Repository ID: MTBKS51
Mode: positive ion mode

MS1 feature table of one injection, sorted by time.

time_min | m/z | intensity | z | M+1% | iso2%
4.80 | 188.110 | 5.2e1 | - | - | -
4.80 | 325.107 | 4.5e1 | - | - | -
4.80 | 443.128 | 3.9e1 | - | - | -
4.80 | 111.984 | 3.1e1 | - | - | -
4.86 | 353.170 | 4.3e1 | - | - | -
4.88 | 350.009 | 1.2e2 | - | - | -
4.88 | 394.011 | 8.6e1 | - | - | -
4.88 | 351.014 | 6.6e1 | - | - | -
4.88 | 435.022 | 6.2e1 | - | - | -
4.88 | 803.135 | 3.4e1 | - | - | -
4.89 | 619.077 | 7.8e1 | - | - | -
4.89 | 426.163 | 6.5e1 | 1 | 25 | -
4.89 | 665.136 | 6.2e1 | - | - | -
4.89 | 733.084 | 5.7e1 | - | - | -
4.89 | 589.114 | 4.9e1 | - | - | -
4.89 | 695.141 | 4.4e1 | - | - | -
4.89 | 700.634 | 3.5e1 | - | - | -
4.89 | 357.080 | 3.3e1 | - | - | -
4.90 | 719.107 | 1.1e2 | - | - | -
4.90 | 633.108 | 1.1e2 | - | - | -
4.90 | 681.161 | 1.0e2 | - | - | -
4.90 | 987.204 | 9.0e1 | 1 | 54 | -
4.90 | 1073.168 | 7.7e1 | - | - | -
4.90 | 412.005 | 7.4e1 | - | - | -
4.90 | 413.013 | 6.6e1 | - | - | -
4.90 | 1038.269 | 6.5e1 | 1 | 44 | -
4.90 | 545.128 | 6.2e1 | - | - | -
4.90 | 503.114 | 6.0e1 | - | - | -
4.90 | 601.068 | 5.6e1 | - | - | -
4.90 | 739.088 | 5.3e1 | - | - | -
4.90 | 373.078 | 5.0e1 | - | - | -
4.90 | 1019.225 | 4.3e1 | 1 | 60 | -
4.90 | 367.016 | 4.2e1 | - | - | -
4.90 | 1399.244 | 3.8e1 | - | - | -
4.90 | 600.054 | 3.2e1 | - | - | -
4.90 | 440.000 | 3.2e1 | - | - | -
4.90 | 517.131 | 1.2e2 | 1 | 34 | -
4.90 | 1059.152 | 9.0e1 | - | - | -
4.90 | 383.105 | 8.6e1 | - | - | -
4.90 | 327.070 | 6.2e1 | - | - | -
4.90 | 391.060 | 4.7e1 | - | - | -
4.90 | 356.076 | 4.2e1 | - | - | -
4.90 | 1061.150 | 3.2e1 | - | - | -
4.90 | 664.126 | 3.0e1 | - | - | -
4.91 | 436.032 | 1.2e2 | - | - | -
4.91 | 229.977 | 7.2e1 | - | - | -
4.91 | 1060.184 | 5.7e1 | - | - | -
4.91 | 176.043 | 3.9e1 | - | - | -
4.92 | 469.176 | 1.1e2 | - | - | -
4.92 | 365.171 | 6.9e1 | - | - | -
4.92 | 251.185 | 4.7e1 | - | - | -
4.97 | 359.120 | 9.8e1 | - | - | -
4.97 | 393.998 | 9.0e1 | - | - | -
4.97 | 679.142 | 6.4e1 | - | - | -
4.97 | 732.082 | 4.0e1 | - | - | -
4.97 | 600.063 | 3.5e1 | - | - | -
4.97 | 293.058 | 3.2e1 | - | - | -
4.97 | 707.143 | 3.1e1 | - | - | -
4.98 | 372.128 | 8.0e1 | - | - | -
4.98 | 397.011 | 7.3e1 | - | - | -
4.98 | 209.066 | 7.0e1 | - | - | -
4.98 | 207.419 | 4.8e1 | - | - | -
4.99 | 327.067 | 4.8e1 | - | - | -
5.05 | 102.014 | 4.6e1 | - | - | -
5.07 | 182.190 | 9.0e1 | - | - | -
5.07 | 143.041 | 3.3e1 | - | - | -
5.10 | 154.988 | 4.8e1 | - | - | -
5.11 | 541.191 | 3.9e1 | - | - | -
5.12 | 612.119 | 4.6e1 | - | - | -
5.12 | 335.059 | 5.0e1 | - | - | -
5.12 | 207.143 | 3.4e1 | - | - | -
5.13 | 207.139 | 3.1e1 | - | - | -
5.14 | 182.080 | 3.4e1 | - | - | -
5.18 | 154.991 | 4.0e1 | - | - | -
5.19 | 102.017 | 5.2e1 | - | - | -
5.20 | 400.152 | 4.1e1 | - | - | -
5.21 | 222.099 | 7.2e1 | - | - | -
5.21 | 143.040 | 3.4e1 | - | - | -
5.22 | 238.093 | 4.6e1 | - | - | -
5.22 | 518.030 | 3.2e1 | - | - | -
5.23 | 188.110 | 3.3e1 | - | - | -
5.26 | 112.018 | 3.3e1 | - | - | -
5.27 | 472.165 | 3.4e1 | - | - | -
5.31 | 747.328 | 4.3e1 | 1 | 36 | -
5.35 | 839.339 | 5.9e1 | - | - | -
5.38 | 541.186 | 5.0e1 | - | - | -
5.39 | 440.075 | 3.4e1 | - | - | -
5.40 | 158.003 | 1.1e2 | - | - | -
5.40 | 466.095 | 3.3e1 | - | - | -
5.41 | 502.166 | 5.6e1 | - | - | -
5.42 | 592.183 | 3.7e1 | - | - | -
5.45 | 111.985 | 3.9e1 | - | - | -
5.52 | 154.991 | 4.0e1 | - | - | -
5.53 | 128.952 | 8.5e1 | - | - | -
5.53 | 141.959 | 6.2e1 | - | - | -
5.53 | 102.014 | 5.3e1 | - | - | -
5.58 | 457.205 | 5.6e1 | - | - | -
5.62 | 141.958 | 6.5e1 | - | - | -
5.70 | 207.154 | 3.9e1 | - | - | -
5.71 | 203.131 | 4.7e1 | - | - | -
5.71 | 665.288 | 3.6e1 | - | - | -
5.72 | 154.988 | 4.5e1 | - | - | -
5.73 | 457.205 | 6.6e1 | - | - | -
5.73 | 309.225 | 4.6e1 | 1 | 24 | -
5.75 | 207.068 | 5.3e1 | - | - | -
5.75 | 309.231 | 4.9e1 | - | - | -
5.75 | 112.016 | 3.7e1 | - | - | -
5.76 | 207.065 | 4.5e1 | - | - | -
5.76 | 154.994 | 3.7e1 | - | - | -
5.76 | 592.175 | 3.6e1 | - | - | -
5.80 | 439.200 | 3.7e1 | - | - | -
5.82 | 186.959 | 8.1e1 | - | - | -
5.82 | 809.332 | 5.1e1 | - | - | -
5.85 | 182.979 | 3.1e1 | - | - | -
5.86 | 111.984 | 4.2e1 | - | - | -
5.87 | 110.018 | 4.5e1 | - | - | -
5.90 | 422.124 | 9.5e1 | 1 | 27 | -
5.90 | 414.163 | 9.3e1 | - | - | -
5.90 | 875.283 | 6.3e1 | - | - | -
5.90 | 434.072 | 6.2e1 | - | - | -
5.90 | 420.150 | 3.0e1 | - | - | -
5.91 | 252.110 | 1.2e2 | 1 | 18 | -
5.91 | 218.105 | 1.1e2 | - | - | -
5.91 | 837.351 | 6.3e1 | 1 | 49 | -
5.91 | 536.038 | 4.0e1 | - | - | -
5.91 | 548.039 | 3.1e1 | - | - | -
5.92 | 837.365 | 5.5e1 | - | - | -
5.95 | 252.107 | 1.0e2 | - | - | -
5.95 | 414.157 | 8.3e1 | - | - | -
5.95 | 635.273 | 4.6e1 | - | - | -
5.96 | 635.264 | 3.2e1 | - | - | -
5.98 | 369.116 | 5.6e1 | - | - | -
5.99 | 186.956 | 7.5e1 | - | - | -
6.00 | 141.960 | 7.4e1 | - | - | -
6.02 | 141.961 | 6.3e1 | - | - | -
6.03 | 130.009 | 6.9e1 | - | - | -
6.18 | 102.012 | 4.8e1 | - | - | -
6.19 | 823.348 | 4.0e1 | - | - | -
6.22 | 154.990 | 4.8e1 | - | - | -
6.26 | 143.039 | 3.3e1 | - | - | -
6.27 | 154.989 | 5.1e1 | - | - | -
6.33 | 596.117 | 6.1e1 | - | - | -
6.33 | 191.144 | 5.7e1 | - | - | -
6.34 | 597.130 | 5.1e1 | - | - | -
6.35 | 525.198 | 9.4e1 | 1 | 33 | -
6.36 | 128.952 | 8.5e1 | - | - | -
6.42 | 169.980 | 3.1e1 | - | - | -
6.65 | 102.014 | 4.8e1 | - | - | -
6.69 | 169.977 | 3.4e1 | - | - | -
6.71 | 154.988 | 4.5e1 | - | - | -
6.71 | 112.016 | 4.3e1 | - | - | -
6.74 | 111.984 | 4.2e1 | - | - | -
6.76 | 128.950 | 7.7e1 | - | - | -
6.76 | 169.977 | 3.1e1 | - | - | -
6.83 | 156.974 | 3.0e1 | - | - | -
6.84 | 141.960 | 7.4e1 | 1 | 15 | -
6.95 | 159.966 | 3.2e1 | - | - | -
6.98 | 102.015 | 4.6e1 | - | - | -
6.99 | 111.981 | 4.2e1 | - | - | -
6.99 | 169.977 | 3.3e1 | - | - | -
7.05 | 111.985 | 3.7e1 | - | - | -
7.09 | 154.989 | 4.6e1 | - | - | -
7.12 | 163.041 | 3.1e1 | - | - | -
7.12 | 188.203 | 3.0e1 | - | - | -
7.13 | 188.199 | 3.8e1 | - | - | -
7.18 | 141.960 | 7.8e1 | - | - | -
7.22 | 158.003 | 1.2e2 | - | - | -
7.25 | 102.013 | 4.9e1 | - | - | -
7.25 | 111.987 | 3.4e1 | - | - | -
7.30 | 154.990 | 4.6e1 | - | - | -
7.30 | 143.040 | 3.3e1 | - | - | -
7.31 | 111.983 | 4.1e1 | - | - | -
7.35 | 169.978 | 3.0e1 | - | - | -
7.40 | 169.978 | 3.0e1 | - | - | -
7.41 | 171.999 | 3.1e1 | - | - | -
7.43 | 154.989 | 5.2e1 | - | - | -
7.44 | 159.963 | 3.2e1 | - | - | -
7.45 | 111.986 | 4.3e1 | - | - | -
7.51 | 159.968 | 3.1e1 | - | - | -
7.53 | 102.017 | 5.1e1 | - | - | -
7.61 | 154.992 | 4.8e1 | - | - | -
7.62 | 111.983 | 4.6e1 | - | - | -
7.64 | 159.967 | 3.1e1 | - | - | -
7.65 | 169.979 | 3.2e1 | - | - | -
7.66 | 128.952 | 1.0e2 | - | - | -
7.68 | 182.977 | 3.7e1 | - | - | -
7.77 | 154.993 | 4.1e1 | - | - | -
7.80 | 130.967 | 1.1e2 | 1 | 8 | -
7.81 | 115.967 | 3.1e1 | - | - | -
7.85 | 169.979 | 3.2e1 | - | - | -
7.90 | 102.013 | 5.6e1 | - | - | -
7.91 | 149.954 | 3.4e1 | - | - | -
7.96 | 518.111 | 4.6e1 | - | - | -
7.96 | 519.112 | 3.1e1 | - | - | -
7.98 | 335.055 | 3.5e1 | - | - | -
7.99 | 130.008 | 8.6e1 | - | - | -
8.00 | 482.221 | 6.8e1 | - | - | -
8.04 | 111.984 | 4.3e1 | - | - | -
8.04 | 182.981 | 3.3e1 | - | - | -
8.05 | 335.062 | 3.2e1 | - | - | -
8.16 | 228.196 | 6.1e1 | - | - | -
8.18 | 139.990 | 3.0e1 | - | - | -
8.22 | 154.992 | 4.8e1 | - | - | -
8.23 | 228.200 | 6.0e1 | - | - | -
8.25 | 186.959 | 8.7e1 | - | - | -
8.27 | 141.960 | 7.4e1 | - | - | -
8.27 | 102.013 | 4.3e1 | - | - | -
8.27 | 156.970 | 3.4e1 | - | - | -
8.35 | 182.981 | 3.1e1 | - | - | -
8.41 | 110.018 | 5.7e1 | - | - | -
8.42 | 149.954 | 3.4e1 | - | - | -
8.44 | 154.988 | 5.2e1 | - | - | -
8.44 | 111.984 | 4.7e1 | - | - | -
8.44 | 228.196 | 3.9e1 | - | - | -
8.47 | 169.978 | 3.5e1 | - | - | -
8.55 | 111.984 | 4.2e1 | - | - | -
8.59 | 111.987 | 3.6e1 | - | - | -
8.59 | 169.978 | 3.4e1 | - | - | -
8.63 | 102.013 | 4.5e1 | - | - | -
8.64 | 186.957 | 1.0e2 | - | - | -
8.67 | 149.955 | 3.4e1 | - | - | -
8.71 | 139.988 | 3.2e1 | - | - | -
8.72 | 102.013 | 3.7e1 | - | - | -
8.73 | 102.018 | 4.4e1 | - | - | -
8.73 | 143.040 | 3.3e1 | - | - | -
8.76 | 139.990 | 3.0e1 | - | - | -
8.80 | 143.041 | 3.1e1 | - | - | -
8.83 | 154.992 | 4.5e1 | - | - | -
8.84 | 141.960 | 7.2e1 | - | - | -
8.90 | 182.977 | 4.4e1 | - | - | -
8.90 | 102.015 | 4.0e1 | - | - | -
8.91 | 790.381 | 9.5e1 | - | - | -
8.91 | 486.102 | 7.2e1 | - | - | -
8.91 | 409.162 | 6.7e1 | - | - | -
8.92 | 432.238 | 1.2e2 | 1 | 27 | -
8.92 | 267.125 | 1.0e2 | 1 | 18 | -
8.92 | 474.248 | 9.8e1 | 1 | 30 | -
8.92 | 121.065 | 9.0e1 | - | - | -
8.92 | 369.171 | 5.4e1 | - | - | -
8.92 | 425.133 | 5.1e1 | - | - | -
8.93 | 267.121 | 8.8e1 | 1 | 21 | -
8.93 | 486.096 | 5.6e1 | - | - | -
8.93 | 154.986 | 5.4e1 | - | - | -
8.94 | 466.223 | 5.6e1 | 1 | 38 | -
8.95 | 389.191 | 7.2e1 | - | - | -
8.95 | 791.380 | 4.4e1 | - | - | -
8.95 | 419.226 | 8.0e1 | - | - | -
8.97 | 281.100 | 4.5e1 | - | - | -
8.98 | 139.989 | 3.4e1 | - | - | -
8.99 | 186.958 | 9.5e1 | - | - | -
9.04 | 486.096 | 4.8e1 | - | - | -
9.04 | 102.014 | 3.8e1 | - | - | -
9.05 | 141.961 | 5.8e1 | - | - | -
9.06 | 389.185 | 5.2e1 | - | - | -
9.06 | 267.121 | 7.0e1 | - | - | -
9.06 | 790.390 | 3.8e1 | - | - | -
9.07 | 111.985 | 3.5e1 | - | - | -
9.10 | 154.991 | 5.0e1 | - | - | -
9.14 | 111.984 | 4.0e1 | - | - | -
9.15 | 419.225 | 6.2e1 | - | - | -
9.21 | 169.980 | 3.2e1 | - | - | -
9.25 | 267.123 | 6.4e1 | 1 | 24 | -
9.27 | 242.286 | 6.3e1 | - | - | -
9.28 | 425.133 | 3.6e1 | - | - | -
9.31 | 154.992 | 4.5e1 | - | - | -
9.33 | 242.284 | 6.1e1 | 1 | 24 | -
9.37 | 139.990 | 3.2e1 | - | - | -
9.39 | 409.157 | 3.8e1 | - | - | -
9.40 | 154.988 | 4.7e1 | - | - | -
9.42 | 288.288 | 3.3e1 | - | - | -
9.45 | 141.961 | 7.0e1 | - | - | -
9.46 | 139.991 | 3.3e1 | - | - | -
9.50 | 102.013 | 3.2e1 | - | - | -
9.54 | 139.987 | 3.5e1 | - | - | -
9.55 | 169.977 | 3.1e1 | - | - | -
9.69 | 159.966 | 3.2e1 | - | - | -
9.72 | 149.951 | 3.6e1 | - | - | -
9.73 | 139.990 | 3.3e1 | - | - | -
9.74 | 102.012 | 3.4e1 | - | - | -
9.78 | 154.989 | 5.1e1 | - | - | -
9.83 | 111.982 | 3.4e1 | - | - | -
9.85 | 158.003 | 1.0e2 | - | - | -
9.85 | 169.978 | 3.7e1 | - | - | -
9.86 | 186.958 | 8.2e1 | - | - | -
9.86 | 139.987 | 3.2e1 | - | - | -
9.92 | 297.244 | 3.9e1 | - | - | -
9.98 | 297.241 | 4.3e1 | - | - | -
9.98 | 102.014 | 3.4e1 | - | - | -
9.99 | 337.234 | 6.0e1 | - | - | -
10.02 | 332.284 | 3.7e1 | - | - | -
10.04 | 186.960 | 8.5e1 | - | - | -
10.05 | 191.181 | 6.6e1 | - | - | -
10.05 | 182.973 | 3.5e1 | - | - | -
10.05 | 135.118 | 7.5e1 | - | - | -
10.06 | 111.984 | 3.6e1 | - | - | -
10.09 | 376.307 | 4.2e1 | - | - | -
10.10 | 390.322 | 7.2e1 | 1 | 35 | -
10.12 | 151.948 | 3.2e1 | - | - | -
10.14 | 297.242 | 3.6e1 | - | - | -
10.16 | 376.299 | 4.2e1 | - | - | -
10.20 | 337.238 | 5.3e1 | - | - | -
10.20 | 376.307 | 4.2e1 | - | - | -
10.21 | 154.990 | 4.7e1 | - | - | -
10.24 | 337.233 | 4.6e1 | - | - | -
10.24 | 297.244 | 3.4e1 | - | - | -
10.26 | 186.959 | 9.0e1 | - | - | -
10.27 | 381.258 | 3.3e1 | - | - | -
10.29 | 191.179 | 5.8e1 | - | - | -
10.30 | 158.004 | 9.0e1 | - | - | -
10.31 | 154.989 | 3.8e1 | - | - | -
10.35 | 337.240 | 4.3e1 | - | - | -
10.36 | 354.286 | 6.5e1 | - | - | -
10.40 | 111.986 | 3.4e1 | - | - | -
10.40 | 102.015 | 3.0e1 | - | - | -
10.43 | 337.234 | 3.8e1 | - | - | -
10.45 | 159.967 | 3.0e1 | - | - | -
10.48 | 149.954 | 4.3e1 | - | - | -
10.49 | 337.239 | 4.2e1 | - | - | -
10.49 | 100.509 | 3.7e1 | - | - | -
10.56 | 154.991 | 3.8e1 | - | - | -
10.56 | 111.520 | 3.2e1 | - | - | -
10.58 | 101.071 | 3.3e1 | - | - | -
10.60 | 139.989 | 4.1e1 | - | - | -
10.63 | 141.961 | 5.5e1 | - | - | -
10.68 | 154.991 | 3.8e1 | - | - | -
10.68 | 184.987 | 3.1e1 | - | - | -
10.83 | 128.952 | 5.4e1 | - | - | -
10.83 | 100.507 | 3.1e1 | - | - | -
10.85 | 130.009 | 7.4e1 | - | - | -
10.85 | 368.298 | 3.4e1 | - | - | -
10.87 | 182.978 | 3.8e1 | - | - | -
10.87 | 354.288 | 5.4e1 | - | - | -
10.88 | 130.966 | 4.9e1 | - | - | -
10.91 | 149.952 | 3.4e1 | - | - | -
10.94 | 100.508 | 3.8e1 | - | - | -
10.94 | 154.993 | 3.2e1 | - | - | -
10.97 | 200.202 | 4.3e1 | - | - | -
10.97 | 151.953 | 3.2e1 | - | - | -
10.98 | 141.964 | 5.8e1 | - | - | -
10.98 | 110.019 | 6.0e1 | - | - | -
11.07 | 102.508 | 4.0e1 | - | - | -
11.08 | 158.004 | 9.7e1 | - | - | -
11.12 | 111.983 | 3.6e1 | - | - | -
11.13 | 141.960 | 6.4e1 | - | - | -
11.13 | 200.199 | 3.3e1 | - | - | -
11.20 | 186.964 | 6.0e1 | - | - | -
11.21 | 149.955 | 4.8e1 | - | - | -
11.22 | 200.205 | 3.2e1 | - | - | -
11.23 | 139.989 | 4.8e1 | - | - | -
11.25 | 154.990 | 4.0e1 | - | - | -
11.36 | 200.201 | 3.1e1 | - | - | -
11.36 | 186.963 | 6.5e1 | - | - | -
11.40 | 158.004 | 9.0e1 | - | - | -
11.41 | 184.987 | 4.0e1 | - | - | -
11.42 | 151.954 | 3.1e1 | - | - | -
11.43 | 186.961 | 7.0e1 | - | - | -
11.43 | 335.278 | 3.1e1 | - | - | -
11.49 | 149.954 | 4.9e1 | - | - | -
11.51 | 128.952 | 4.5e1 | - | - | -
11.54 | 130.967 | 4.0e1 | - | - | -
11.57 | 143.964 | 3.2e1 | - | - | -
11.60 | 366.322 | 3.2e1 | - | - | -
11.67 | 154.990 | 4.3e1 | - | - | -
11.68 | 115.966 | 3.8e1 | - | - | -
11.69 | 184.986 | 5.6e1 | - | - | -
11.69 | 151.954 | 3.6e1 | - | - | -
11.70 | 130.966 | 4.0e1 | - | - | -
11.75 | 454.373 | 3.4e1 | - | - | -
11.75 | 186.958 | 5.6e1 | - | - | -
11.79 | 542.429 | 3.1e1 | - | - | -
11.80 | 130.009 | 6.1e1 | - | - | -
11.80 | 401.284 | 3.0e1 | - | - | -
11.80 | 335.281 | 5.3e1 | - | - | -
11.82 | 410.348 | 3.5e1 | - | - | -
11.83 | 454.376 | 4.6e1 | - | - | -
11.83 | 542.435 | 3.0e1 | - | - | -
11.86 | 101.071 | 4.0e1 | - | - | -
11.89 | 498.397 | 5.2e1 | - | - | -
11.90 | 528.416 | 8.7e1 | 1 | 45 | -
11.90 | 154.986 | 4.4e1 | - | - | -
11.91 | 423.329 | 3.2e1 | - | - | -
11.93 | 441.367 | 3.2e1 | - | - | -
11.94 | 184.986 | 5.0e1 | - | - | -
11.94 | 128.954 | 4.8e1 | - | - | -
11.95 | 423.335 | 4.2e1 | - | - | -
11.97 | 542.429 | 4.4e1 | - | - | -
11.97 | 586.453 | 3.0e1 | - | - | -
11.98 | 529.410 | 4.3e1 | - | - | -
11.99 | 396.334 | 6.0e1 | - | - | -
11.99 | 454.378 | 5.6e1 | - | - | -
12.02 | 380.324 | 3.5e1 | 1 | 32 | -
12.04 | 498.400 | 5.6e1 | - | - | -
12.05 | 366.321 | 5.5e1 | - | - | -
12.06 | 454.376 | 5.4e1 | - | - | -
12.06 | 143.961 | 3.6e1 | - | - | -
12.07 | 115.967 | 3.5e1 | - | - | -
12.07 | 184.987 | 4.5e1 | - | - | -
12.08 | 542.431 | 4.8e1 | - | - | -
12.13 | 184.989 | 4.5e1 | - | - | -
12.13 | 485.388 | 4.3e1 | - | - | -
